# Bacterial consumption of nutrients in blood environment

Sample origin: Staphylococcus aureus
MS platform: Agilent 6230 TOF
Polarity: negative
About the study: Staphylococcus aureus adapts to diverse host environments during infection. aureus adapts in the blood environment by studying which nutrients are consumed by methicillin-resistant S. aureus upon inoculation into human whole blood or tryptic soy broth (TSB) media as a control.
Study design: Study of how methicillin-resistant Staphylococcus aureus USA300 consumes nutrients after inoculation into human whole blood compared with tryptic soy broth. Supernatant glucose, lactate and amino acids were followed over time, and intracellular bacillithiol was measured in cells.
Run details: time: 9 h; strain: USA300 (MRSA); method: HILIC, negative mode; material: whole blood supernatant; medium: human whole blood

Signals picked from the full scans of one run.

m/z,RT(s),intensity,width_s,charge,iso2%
278.902,232,1.6e4,73,-,-
240.937,232,1.3e4,52,-,-
160.966,232,1.3e4,23,-,-
220.953,232,1.2e4,9,-,-
222.938,232,1.0e4,7,-,-
218.959,232,8.7e3,8,-,-
387.113,232,6.7e3,7,-,-
377.086,233,2.2e4,18,-,-
379.086,233,1.1e4,17,-,-
236.091,233,8.1e3,31,-,-
183.022,233,8.0e3,7,-,-
379.153,233,7.4e3,17,-,-
393.173,233,6.3e3,30,-,-
282.985,234,1.8e4,9,-,-
277.909,234,7.7e3,13,-,-
404.106,234,7.1e3,12,-,-
303.921,235,1.9e4,77,-,-
902.525,235,9.3e3,23,1,-
318.919,235,6.3e3,9,-,-
321.914,236,1.7e4,47,-,-
238.927,236,1.6e4,12,-,-
221.902,236,1.5e4,74,-,-
217.028,236,1.5e4,42,-,-
180.964,236,1.4e4,11,-,-
295.899,236,1.1e4,45,-,-
215.919,236,1.1e4,71,-,-
320.916,236,1.1e4,50,-,-
172.048,236,8.8e3,63,-,-
525.230,236,6.9e3,19,-,-
301.925,237,2.5e4,79,-,-
840.530,237,2.0e4,15,1,-
296.894,237,1.7e4,62,-,-
264.941,237,1.2e4,16,-,-
173.047,237,1.1e4,18,-,-
293.907,238,1.9e4,16,-,-
197.994,238,1.2e4,9,-,-
215.874,238,7.2e3,80,-,-
243.938,238,6.5e3,38,-,-
850.558,239,3.0e4,17,1,-
842.541,239,1.9e4,21,-,-
